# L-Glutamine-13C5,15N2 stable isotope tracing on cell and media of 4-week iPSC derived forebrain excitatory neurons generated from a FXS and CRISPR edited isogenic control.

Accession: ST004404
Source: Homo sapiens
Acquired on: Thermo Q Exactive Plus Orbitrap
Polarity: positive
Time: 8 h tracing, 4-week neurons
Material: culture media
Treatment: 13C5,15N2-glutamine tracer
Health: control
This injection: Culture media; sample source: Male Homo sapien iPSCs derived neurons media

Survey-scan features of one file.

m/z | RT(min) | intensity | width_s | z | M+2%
263.124 | 9.43 | 5.1e5 | 16 | 1 | -
98.985 | 9.43 | 1.7e5 | 17 | - | -
335.074 | 9.43 | 1.7e5 | 16 | - | -
430.862 | 9.43 | 6.2e4 | 23 | - | -
234.185 | 9.43 | 6.1e4 | 51 | - | -
286.310 | 9.43 | 4.9e4 | 28 | - | -
288.084 | 9.43 | 4.6e4 | 7 | - | -
212.165 | 9.43 | 3.7e4 | 27 | - | -
220.118 | 9.43 | 3.7e4 | 19 | - | -
254.175 | 9.43 | 3.6e4 | 25 | - | -
243.026 | 9.46 | 1.5e5 | 16 | - | -
140.011 | 9.46 | 1.4e5 | 16 | - | -
283.019 | 9.46 | 1.2e5 | 19 | - | -
396.861 | 9.46 | 1.0e5 | 25 | - | -
293.098 | 9.46 | 8.7e4 | 27 | - | -
338.076 | 9.46 | 6.4e4 | 26 | - | -
503.866 | 9.46 | 5.6e4 | 12 | - | -
145.050 | 9.46 | 5.5e4 | 12 | - | -
109.029 | 9.46 | 5.1e4 | 14 | - | -
556.793 | 9.46 | 4.9e4 | 10 | - | -
151.071 | 9.46 | 4.3e4 | 20 | - | -
284.961 | 9.46 | 4.3e4 | 22 | - | -
182.118 | 9.46 | 3.4e4 | 14 | - | -
244.033 | 9.46 | 3.3e4 | 7 | - | -
203.184 | 9.46 | 3.3e4 | 14 | - | -
170.081 | 9.46 | 3.2e4 | 13 | - | -
438.842 | 9.48 | 4.1e5 | 19 | - | -
336.894 | 9.48 | 3.7e5 | 22 | - | -
461.918 | 9.48 | 1.3e5 | 23 | - | -
460.824 | 9.48 | 1.2e5 | 20 | - | -
433.887 | 9.48 | 9.5e4 | 17 | - | -
476.827 | 9.48 | 7.9e4 | 20 | - | -
276.155 | 9.50 | 1.6e5 | 17 | - | -
498.809 | 9.50 | 6.4e4 | 23 | - | -
196.961 | 9.50 | 4.6e4 | 10 | - | -
238.180 | 9.50 | 3.5e4 | 13 | - | -
215.158 | 9.53 | 4.7e4 | 23 | - | -
454.816 | 9.53 | 4.5e4 | 12 | - | -
283.122 | 9.53 | 4.2e4 | 12 | - | -
127.039 | 9.53 | 3.6e4 | 17 | - | -
108.045 | 9.53 | 3.1e4 | 17 | - | -
111.075 | 9.53 | 3.0e4 | 20 | - | -
118.087 | 9.55 | 6.3e5 | 16 | - | -
150.091 | 9.55 | 4.6e4 | 32 | - | -
168.123 | 9.55 | 3.3e4 | 12 | - | -
209.059 | 9.58 | 4.5e5 | 20 | - | -
319.072 | 9.58 | 3.0e5 | 13 | - | -
414.884 | 9.58 | 2.1e5 | 27 | - | -
155.118 | 9.58 | 1.9e5 | 26 | - | -
190.107 | 9.58 | 1.4e5 | 190 | - | -
569.218 | 9.58 | 6.7e4 | 13 | - | -
316.895 | 9.58 | 5.3e4 | 29 | - | -
318.129 | 9.58 | 5.1e4 | 17 | - | -
134.027 | 9.58 | 4.9e4 | 10 | - | -
167.154 | 9.58 | 4.6e4 | 72 | - | -
267.064 | 9.58 | 3.5e4 | 10 | - | -
172.144 | 9.60 | 5.9e5 | 17 | 1 | -
357.934 | 9.60 | 2.0e5 | 32 | - | -
358.876 | 9.60 | 2.0e5 | 26 | - | -
324.059 | 9.60 | 1.7e5 | 17 | - | -
131.082 | 9.60 | 1.5e5 | 22 | - | -
245.057 | 9.60 | 1.0e5 | 14 | - | -
149.060 | 9.60 | 8.0e4 | 23 | - | -
418.843 | 9.60 | 7.4e4 | 26 | - | -
104.102 | 9.60 | 7.0e4 | 19 | - | -
456.840 | 9.60 | 7.0e4 | 22 | - | -
320.021 | 9.60 | 6.8e4 | 13 | - | -
312.098 | 9.60 | 6.1e4 | 43 | - | -
173.092 | 9.60 | 3.5e4 | 9 | - | -
88.079 | 9.60 | 3.5e4 | 17 | - | -
448.065 | 9.62 | 8.8e4 | 12 | - | -
256.928 | 9.62 | 8.4e4 | 29 | - | -
389.132 | 9.62 | 8.0e4 | 19 | - | -
132.115 | 9.62 | 7.4e4 | 17 | - | -
243.074 | 9.62 | 6.4e4 | 19 | - | -
104.142 | 9.62 | 5.6e4 | 13 | - | -
113.060 | 9.62 | 4.4e4 | 26 | - | -
122.060 | 9.62 | 4.3e4 | 23 | - | -
286.958 | 9.62 | 4.3e4 | 29 | - | -
219.005 | 9.65 | 2.4e5 | 16 | - | -
273.037 | 9.65 | 1.2e5 | 14 | - | -
436.866 | 9.65 | 7.2e4 | 45 | - | -
239.128 | 9.65 | 5.3e4 | 27 | - | -
164.082 | 9.65 | 4.9e4 | 32 | - | -
140.053 | 9.65 | 4.8e4 | 14 | - | -
447.067 | 9.67 | 2.1e5 | 13 | - | -
237.016 | 9.67 | 1.3e5 | 16 | - | -
313.029 | 9.67 | 1.0e5 | 16 | - | -
373.911 | 9.67 | 7.2e4 | 42 | - | -
103.087 | 9.67 | 7.0e4 | 46 | - | -
325.056 | 9.67 | 4.8e4 | 12 | - | -
178.036 | 9.67 | 4.5e4 | 59 | - | -
234.149 | 9.67 | 3.8e4 | 9 | - | -
336.105 | 9.70 | 6.1e4 | 12 | - | -
380.858 | 9.72 | 1.3e5 | 62 | - | -
220.009 | 9.72 | 8.9e4 | 17 | - | -
216.123 | 9.72 | 4.1e4 | 13 | - | -
188.129 | 9.72 | 4.0e4 | 13 | - | -
79.022 | 9.74 | 5.8e5 | 142 | - | -
589.045 | 9.74 | 1.3e5 | 17 | 1 | -
